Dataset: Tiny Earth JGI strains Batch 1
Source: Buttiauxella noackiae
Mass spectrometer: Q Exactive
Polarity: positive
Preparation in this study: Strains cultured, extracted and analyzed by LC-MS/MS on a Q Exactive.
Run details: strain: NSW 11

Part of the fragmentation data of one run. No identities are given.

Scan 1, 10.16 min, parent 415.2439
mass/charge | I
70.0672 | 100
72.0828 | 23
230.1177 | 19
86.0987 | 8
229.1589 | 8
120.0834 | 7
116.0732 | 6
217.1377 | 5
71.0705 | 4
84.0466 | 4
136.0784 | 4
110.0738 | 3
183.1528 | 3

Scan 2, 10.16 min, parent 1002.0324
mass/charge | I
70.0674 | 100
337.2308 | 52
183.1535 | 46
230.1188 | 41
155.0851 | 39
365.2263 | 28
594.3376 | 23
120.0838 | 22
252.1399 | 20
233.1337 | 18
136.0789 | 16
261.1292 | 15
217.1385 | 14
245.1338 | 13

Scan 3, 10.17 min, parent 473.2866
mass/charge | I
70.0672 | 100
230.1178 | 15
72.0828 | 10
86.0987 | 9
120.0834 | 8
229.1589 | 6
217.1377 | 6
110.0738 | 6
116.0732 | 5
136.0784 | 5
183.1529 | 4
71.0705 | 4
227.1069 | 4
84.0466 | 3

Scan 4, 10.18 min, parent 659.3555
mass/charge | I
70.0671 | 100
120.0833 | 12
227.1067 | 11
344.1866 | 11
217.1375 | 10
72.0827 | 9
86.0986 | 7
199.1115 | 6
245.1325 | 5
110.0737 | 5
71.0704 | 5
229.1587 | 4
183.1527 | 4
84.0465 | 4

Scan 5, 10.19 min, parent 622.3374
mass/charge | I
70.0672 | 100
227.1070 | 11
120.0834 | 11
217.1378 | 11
72.0828 | 11
344.1872 | 9
86.0987 | 8
199.1118 | 5
245.1329 | 5
229.1590 | 5
183.1530 | 5
71.0705 | 4
110.0738 | 4
136.0785 | 4

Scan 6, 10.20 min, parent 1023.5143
mass/charge | I
183.1530 | 100
155.0847 | 94
337.2299 | 83
230.1181 | 77
1001.5260 | 49
120.0835 | 49
365.2254 | 45
252.1392 | 41
136.0786 | 39
233.1331 | 37
217.1380 | 33
594.3358 | 33
261.1285 | 29
1002.5289 | 29

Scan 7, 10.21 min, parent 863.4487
mass/charge | I
70.0671 | 100
344.1874 | 14
227.1069 | 13
217.1376 | 12
120.0833 | 11
155.0845 | 11
199.1116 | 10
183.1528 | 10
337.2292 | 6
169.1368 | 6
245.1327 | 6
136.0784 | 6
230.1175 | 6
72.0827 | 5

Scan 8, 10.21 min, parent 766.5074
mass/charge | I
70.0671 | 100
344.1870 | 15
227.1068 | 14
217.1376 | 11
120.0833 | 10
199.1116 | 10
72.0827 | 7
86.0986 | 5
110.0737 | 5
229.1224 | 5
245.1329 | 5
71.0704 | 5
183.1528 | 4
84.0465 | 4

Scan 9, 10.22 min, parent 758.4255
mass/charge | I
70.0675 | 100
344.1893 | 42
227.1079 | 25
217.1386 | 16
120.0839 | 14
199.1124 | 13
245.1341 | 10
588.3159 | 10
229.1600 | 9
72.0831 | 8
345.1927 | 7
215.1441 | 7
183.1536 | 7
229.1236 | 7

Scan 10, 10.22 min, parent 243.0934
mass/charge | I
70.0674 | 100
230.1186 | 78
72.0831 | 47
118.0892 | 35
116.0735 | 29
229.1598 | 27
243.0930 | 25
86.0989 | 15
171.1167 | 10
227.1077 | 10
143.1212 | 10
102.0577 | 9
217.1384 | 9
231.1223 | 7

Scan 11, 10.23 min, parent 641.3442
mass/charge | I
70.0672 | 100
344.1876 | 25
227.1070 | 18
217.1378 | 15
120.0834 | 14
72.0828 | 11
245.1329 | 9
199.1117 | 8
86.0986 | 8
229.1590 | 7
110.0738 | 5
169.1369 | 5
183.1529 | 5
244.1338 | 5

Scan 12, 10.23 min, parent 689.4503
mass/charge | I
70.0672 | 100
344.1872 | 23
227.1069 | 19
217.1377 | 14
120.0833 | 13
199.1116 | 10
72.0827 | 9
245.1328 | 8
86.0986 | 7
110.0737 | 6
229.1589 | 6
183.1528 | 5
215.1431 | 5
71.0704 | 4

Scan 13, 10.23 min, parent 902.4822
mass/charge | I
70.0673 | 100
155.0848 | 21
183.1531 | 21
120.0835 | 18
337.2299 | 17
230.1182 | 17
169.1371 | 15
229.1593 | 13
86.0987 | 12
215.1435 | 11
217.1380 | 11
136.0786 | 10
365.2254 | 10
233.1332 | 9

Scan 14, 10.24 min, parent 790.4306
mass/charge | I
70.0672 | 100
344.1880 | 20
227.1072 | 15
217.1379 | 11
120.0835 | 11
199.1119 | 11
72.0829 | 7
245.1330 | 6
86.0987 | 6
183.1531 | 5
110.0739 | 5
215.1434 | 5
155.0847 | 5
229.1229 | 5

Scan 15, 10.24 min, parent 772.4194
mass/charge | I
70.0672 | 100
344.1871 | 18
227.1068 | 14
120.0833 | 10
217.1376 | 10
199.1116 | 10
72.0827 | 7
110.0737 | 6
86.0986 | 5
229.1588 | 5
245.1329 | 5
71.0704 | 5
229.1225 | 4
84.0465 | 4

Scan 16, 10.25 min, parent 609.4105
mass/charge | I
70.0671 | 100
72.0827 | 12
120.0833 | 11
227.1068 | 9
217.1376 | 9
86.0986 | 8
344.1868 | 7
229.1588 | 6
71.0705 | 4
245.1326 | 4
199.1116 | 4
110.0737 | 4
84.0466 | 4
136.0784 | 4

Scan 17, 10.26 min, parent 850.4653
mass/charge | I
70.0671 | 100
344.1872 | 22
227.1067 | 17
217.1375 | 14
199.1115 | 13
120.0832 | 10
245.1329 | 7
229.1587 | 6
229.1224 | 6
72.0827 | 6
86.0985 | 5
155.0844 | 5
183.1527 | 5
215.1430 | 5

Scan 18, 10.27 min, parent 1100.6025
mass/charge | I
183.1532 | 100
155.0849 | 98
337.2303 | 83
230.1184 | 67
120.0836 | 63
217.1382 | 48
365.2257 | 47
136.0787 | 44
233.1334 | 42
594.3365 | 40
252.1395 | 40
245.1334 | 37
86.0988 | 32
261.1288 | 32

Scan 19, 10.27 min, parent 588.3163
mass/charge | I
70.0672 | 100
72.0827 | 14
120.0833 | 11
217.1376 | 9
86.0986 | 9
227.1068 | 9
344.1870 | 8
229.1588 | 8
245.1330 | 5
84.0466 | 5
71.0705 | 5
136.0784 | 4
230.1176 | 4
183.1528 | 4

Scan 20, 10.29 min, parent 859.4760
mass/charge | I
70.0672 | 100
344.1877 | 16
227.1070 | 13
120.0834 | 12
217.1378 | 12
199.1117 | 10
229.1590 | 9
155.0846 | 7
86.0986 | 7
245.1332 | 6
215.1433 | 6
72.0828 | 6
169.1369 | 6
183.1529 | 5

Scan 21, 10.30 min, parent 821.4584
mass/charge | I
70.0673 | 100
344.1880 | 20
227.1072 | 16
217.1380 | 13
120.0835 | 12
199.1119 | 11
229.1592 | 9
245.1333 | 7
86.0987 | 7
215.1434 | 7
72.0829 | 6
155.0847 | 5
169.1371 | 5
229.1229 | 5

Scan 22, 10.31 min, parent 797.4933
mass/charge | I
70.0671 | 100
344.1873 | 20
227.1068 | 17
217.1376 | 13
120.0833 | 13
199.1116 | 11
229.1588 | 9
86.0986 | 7
245.1330 | 7
72.0827 | 7
215.1431 | 6
229.1225 | 5
155.0845 | 5
226.1228 | 4

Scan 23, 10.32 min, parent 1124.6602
mass/charge | I
120.0837 | 100
217.1383 | 76
183.1533 | 70
245.1337 | 69
155.0850 | 65
337.2305 | 64
827.4465 | 51
342.1884 | 41
230.1185 | 41
86.0988 | 39
594.3372 | 38
365.2260 | 37
233.1335 | 35
583.3361 | 33

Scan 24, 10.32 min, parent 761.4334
mass/charge | I
70.0671 | 100
120.0833 | 15
229.1588 | 11
344.1873 | 11
227.1069 | 10
217.1376 | 9
110.0737 | 9
72.0827 | 8
86.0986 | 8
199.1116 | 7
84.0465 | 5
226.1228 | 5
245.1328 | 5
115.0891 | 5

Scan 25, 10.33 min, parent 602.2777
mass/charge | I
70.0672 | 100
72.0828 | 13
120.0833 | 10
86.0986 | 9
229.1587 | 6
217.1375 | 5
84.0466 | 5
71.0705 | 4
110.0738 | 4
344.1854 | 4
227.1068 | 4
136.0784 | 4
98.0624 | 4
230.1175 | 4

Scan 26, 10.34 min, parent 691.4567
mass/charge | I
70.0671 | 100
120.0833 | 13
344.1868 | 12
72.0827 | 10
227.1068 | 9
229.1588 | 9
86.0986 | 8
217.1375 | 8
110.0737 | 7
84.0465 | 5
199.1115 | 5
71.0704 | 5
245.1326 | 5
101.0733 | 4

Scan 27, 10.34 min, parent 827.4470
mass/charge | I
70.0671 | 100
344.1873 | 19
227.1069 | 15
217.1376 | 14
120.0833 | 13
199.1116 | 10
229.1588 | 9
245.1329 | 8
86.0986 | 7
72.0827 | 7
215.1431 | 6
155.0845 | 6
183.1528 | 5
169.1368 | 5

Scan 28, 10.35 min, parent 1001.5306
mass/charge | I
70.0672 | 100
120.0835 | 30
183.1530 | 19
229.1592 | 18
155.0847 | 16
217.1379 | 16
86.0987 | 15
245.1334 | 15
337.2299 | 14
230.1181 | 12
226.1231 | 11
233.1331 | 11
261.1285 | 9
365.2253 | 8

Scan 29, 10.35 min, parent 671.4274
mass/charge | I
70.0672 | 100
120.0834 | 12
229.1588 | 10
72.0828 | 10
86.0986 | 9
110.0738 | 7
217.1376 | 7
227.1069 | 6
84.0466 | 6
183.1528 | 4
71.0705 | 4
344.1866 | 4
98.0624 | 4
199.1116 | 3

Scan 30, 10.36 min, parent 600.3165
mass/charge | I
70.0673 | 100
72.0828 | 13
120.0835 | 12
229.1592 | 11
86.0987 | 10
217.1379 | 7
230.1180 | 6
183.1531 | 5
136.0786 | 5
84.0467 | 5
227.1072 | 5
110.0739 | 5
71.0705 | 4
116.0733 | 4

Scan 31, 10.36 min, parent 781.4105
mass/charge | I
70.0671 | 100
229.1588 | 14
120.0833 | 14
110.0737 | 9
86.0986 | 9
72.0827 | 8
344.1870 | 8
217.1376 | 7
227.1068 | 7
84.0465 | 5
199.1115 | 5
183.1528 | 5
215.1431 | 5
98.0623 | 5

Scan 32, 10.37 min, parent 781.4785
mass/charge | I
70.0675 | 100
229.1600 | 22
344.1893 | 18
120.0839 | 16
227.1080 | 16
217.1387 | 13
199.1125 | 9
245.1343 | 9
110.0742 | 8
86.0990 | 8
183.1536 | 7
226.1239 | 7
215.1441 | 7
72.0832 | 7

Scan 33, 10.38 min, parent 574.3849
mass/charge | I
70.0672 | 100
72.0828 | 17
120.0834 | 11
86.0987 | 9
229.1589 | 8
217.1377 | 7
84.0466 | 6
230.1178 | 5
71.0705 | 5
136.0785 | 4
183.1529 | 4
116.0732 | 4
98.0624 | 4
110.0738 | 4

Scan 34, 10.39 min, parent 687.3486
mass/charge | I
70.0672 | 100
229.1590 | 16
120.0834 | 14
86.0986 | 10
72.0828 | 9
344.1876 | 9
227.1070 | 9
217.1378 | 9
110.0738 | 9
183.1529 | 6
226.1230 | 6
199.1117 | 5
245.1332 | 5
215.1433 | 5

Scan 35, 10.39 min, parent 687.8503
mass/charge | I
70.0673 | 100
120.0835 | 13
229.1592 | 11
72.0829 | 9
86.0987 | 9
110.0739 | 9
217.1379 | 7
227.1072 | 7
344.1873 | 6
101.0734 | 5
183.1530 | 5
199.1119 | 4
71.0706 | 4
84.0467 | 4

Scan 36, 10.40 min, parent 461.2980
mass/charge | I
70.0674 | 100
72.0830 | 21
229.1597 | 18
110.0741 | 18
86.0989 | 18
116.0735 | 16
230.1185 | 13
120.0837 | 12
245.1184 | 9
251.1556 | 7
223.1602 | 6
136.0788 | 6
183.1534 | 6
171.1531 | 6

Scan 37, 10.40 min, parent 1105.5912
mass/charge | I
120.0836 | 100
183.1531 | 84
217.1380 | 74
337.2302 | 74
245.1335 | 68
155.0848 | 68
229.1594 | 58
827.4453 | 54
230.1182 | 54
428.2225 | 51
86.0987 | 49
365.2256 | 48
233.1332 | 44
226.1233 | 42

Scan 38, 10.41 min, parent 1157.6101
mass/charge | I
120.0836 | 100
183.1533 | 89
217.1382 | 79
155.0849 | 72
337.2304 | 71
245.1336 | 65
229.1595 | 59
230.1184 | 50
86.0988 | 48
365.2258 | 45
594.3368 | 45
428.2228 | 45
226.1234 | 43
342.1883 | 35

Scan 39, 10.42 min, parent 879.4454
mass/charge | I
70.0672 | 100
229.1591 | 26
120.0834 | 21
155.0847 | 17
136.0785 | 12
86.0987 | 11
217.1379 | 10
183.1530 | 10
383.2359 | 9
233.1330 | 8
245.1334 | 7
127.0893 | 7
261.1284 | 7
169.1370 | 6

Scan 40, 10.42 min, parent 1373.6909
mass/charge | I
229.1600 | 100
790.4309 | 46
226.1239 | 44
183.1536 | 41
852.5013 | 39
689.4501 | 29
120.0839 | 25
428.2238 | 25
212.1079 | 24
440.2604 | 23
340.1694 | 23
211.1491 | 23
344.1892 | 23
155.0852 | 22

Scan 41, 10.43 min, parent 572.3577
mass/charge | I
70.0673 | 100
229.1593 | 23
72.0829 | 18
120.0835 | 14
86.0987 | 14
230.1182 | 13
116.0733 | 9
217.1380 | 8
344.1882 | 7
183.1531 | 7
136.0786 | 7
215.1435 | 6
245.1334 | 6
244.1341 | 6

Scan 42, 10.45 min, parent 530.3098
mass/charge | I
70.0672 | 100
72.0828 | 18
110.0738 | 14
86.0987 | 12
229.1589 | 12
120.0834 | 9
230.1178 | 7
84.0466 | 6
116.0732 | 6
183.1528 | 5
136.0784 | 5
71.0705 | 4
84.0830 | 4
217.1377 | 4

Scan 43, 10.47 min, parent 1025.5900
mass/charge | I
120.0835 | 100
229.1593 | 85
183.1531 | 85
217.1380 | 66
86.0987 | 66
337.2300 | 62
155.0848 | 60
245.1334 | 56
226.1232 | 54
230.1182 | 49
233.1332 | 43
365.2254 | 40
110.0739 | 39
428.2223 | 37

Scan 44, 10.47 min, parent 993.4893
mass/charge | I
70.0672 | 100
183.1530 | 22
120.0835 | 21
229.1592 | 19
155.0847 | 17
217.1379 | 16
337.2299 | 16
86.0987 | 14
226.1232 | 13
245.1333 | 12
230.1181 | 11
428.2221 | 11
233.1331 | 11
365.2253 | 10

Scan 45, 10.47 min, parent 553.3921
mass/charge | I
70.0671 | 100
72.0827 | 17
229.1588 | 15
86.0986 | 13
120.0833 | 11
230.1177 | 10
116.0731 | 7
136.0783 | 7
183.1528 | 6
84.0466 | 5
71.0704 | 5
110.0737 | 4
217.1376 | 4
155.0845 | 4

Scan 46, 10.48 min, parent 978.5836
mass/charge | I
70.0672 | 100
183.1530 | 21
120.0834 | 19
155.0847 | 18
229.1592 | 17
337.2298 | 16
217.1379 | 15
86.0987 | 14
226.1231 | 12
245.1330 | 11
365.2252 | 11
428.2220 | 10
233.1330 | 10
136.0785 | 10

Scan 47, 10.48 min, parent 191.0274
mass/charge | I
70.0672 | 100
116.0732 | 28
86.0987 | 17
98.9778 | 16
72.0828 | 16
171.1527 | 6
110.0738 | 6
118.0889 | 5
120.0834 | 5
71.0705 | 4

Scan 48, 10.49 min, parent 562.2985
mass/charge | I
70.0672 | 100
72.0828 | 17
229.1589 | 13
86.0987 | 11
120.0834 | 10
230.1178 | 7
84.0466 | 7
136.0784 | 6
183.1529 | 6
116.0732 | 5
71.0705 | 4
110.0738 | 4
217.1377 | 4
84.0830 | 4

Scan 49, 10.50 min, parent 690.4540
mass/charge | I
70.0674 | 100
229.1597 | 31
120.0837 | 16
86.0989 | 12
72.0831 | 11
110.0741 | 9
215.1438 | 9
183.1534 | 8
226.1236 | 7
244.1344 | 7
230.1186 | 6
217.1384 | 6
428.2228 | 6
101.0736 | 6

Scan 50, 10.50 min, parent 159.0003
mass/charge | I
70.0672 | 100
98.9777 | 44
116.0732 | 37
86.0987 | 17
72.0828 | 13
120.0834 | 7
118.0888 | 6
110.0738 | 5
116.9885 | 5
71.0705 | 5
132.9610 | 4
149.0264 | 3

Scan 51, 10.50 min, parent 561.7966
mass/charge | I
70.0672 | 100
72.0828 | 16
229.1591 | 13
86.0987 | 12
120.0834 | 10
230.1179 | 8
84.0467 | 6
183.1530 | 6
136.0785 | 6
116.0732 | 5
110.0738 | 5
71.0705 | 4
217.1378 | 4
215.1433 | 4

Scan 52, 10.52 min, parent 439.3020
mass/charge | I
70.0672 | 100
72.0828 | 19
229.1590 | 15
86.0987 | 14
110.0738 | 11
230.1179 | 10
120.0835 | 8
116.0732 | 7
136.0785 | 6
84.0467 | 5
183.1530 | 5
71.0705 | 5
251.1548 | 4
84.0830 | 4

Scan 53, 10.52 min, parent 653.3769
mass/charge | I
70.0671 | 100
229.1587 | 18
120.0833 | 12
86.0986 | 12
72.0827 | 11
110.0737 | 9
183.1528 | 6
84.0466 | 5
71.0704 | 5
136.0784 | 4
215.1430 | 4
98.0624 | 4
226.1227 | 4
244.1335 | 4

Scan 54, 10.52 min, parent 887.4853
mass/charge | I
70.0672 | 100
229.1589 | 22
120.0834 | 19
155.0845 | 17
136.0784 | 13
86.0986 | 10
183.1528 | 10
127.0892 | 9
217.1377 | 8
383.2354 | 6
233.1328 | 6
245.1329 | 5
72.0828 | 5
169.1368 | 5

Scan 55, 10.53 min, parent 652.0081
mass/charge | I
70.0672 | 100
229.1587 | 16
120.0833 | 13
86.0986 | 11
72.0828 | 11
110.0737 | 7
183.1528 | 6
84.0466 | 5
71.0705 | 4
136.0784 | 4
215.1430 | 4
98.0624 | 4
84.0830 | 4
217.1376 | 3

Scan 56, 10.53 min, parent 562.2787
mass/charge | I
70.0672 | 100
72.0828 | 17
229.1591 | 16
86.0987 | 13
120.0835 | 9
230.1180 | 7
183.1530 | 7
136.0785 | 6
84.0467 | 6
110.0739 | 5
116.0732 | 4
71.0705 | 4
215.1433 | 4
217.1378 | 4

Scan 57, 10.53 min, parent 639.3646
mass/charge | I
70.0671 | 100
72.0827 | 15
120.0832 | 11
229.1585 | 11
86.0986 | 10
84.0465 | 7
110.0736 | 7
71.0704 | 4
183.1526 | 4
98.0623 | 4
84.0829 | 4
136.0783 | 4
56.0513 | 3

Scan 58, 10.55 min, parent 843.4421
mass/charge | I
70.0671 | 100
229.1588 | 20
120.0833 | 15
155.0844 | 14
136.0783 | 10
86.0985 | 10
183.1527 | 8
215.1430 | 7
383.2351 | 7
127.0891 | 7
217.1375 | 7
169.1367 | 7
72.0827 | 5
233.1326 | 5

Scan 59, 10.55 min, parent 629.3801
mass/charge | I
70.0672 | 100
72.0828 | 13
229.1588 | 11
120.0834 | 9
86.0987 | 9
136.0784 | 6
84.0466 | 6
110.0738 | 5
183.1528 | 5
71.0705 | 4
230.1177 | 4
84.0830 | 3
217.1376 | 3
215.1431 | 3

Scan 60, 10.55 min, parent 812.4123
mass/charge | I
70.0672 | 100
229.1590 | 15
120.0834 | 13
86.0986 | 10
155.0846 | 10
215.1432 | 7
72.0828 | 7
136.0784 | 7
169.1369 | 6
183.1529 | 6
383.2345 | 5
84.0466 | 4
71.0705 | 4
110.0738 | 4
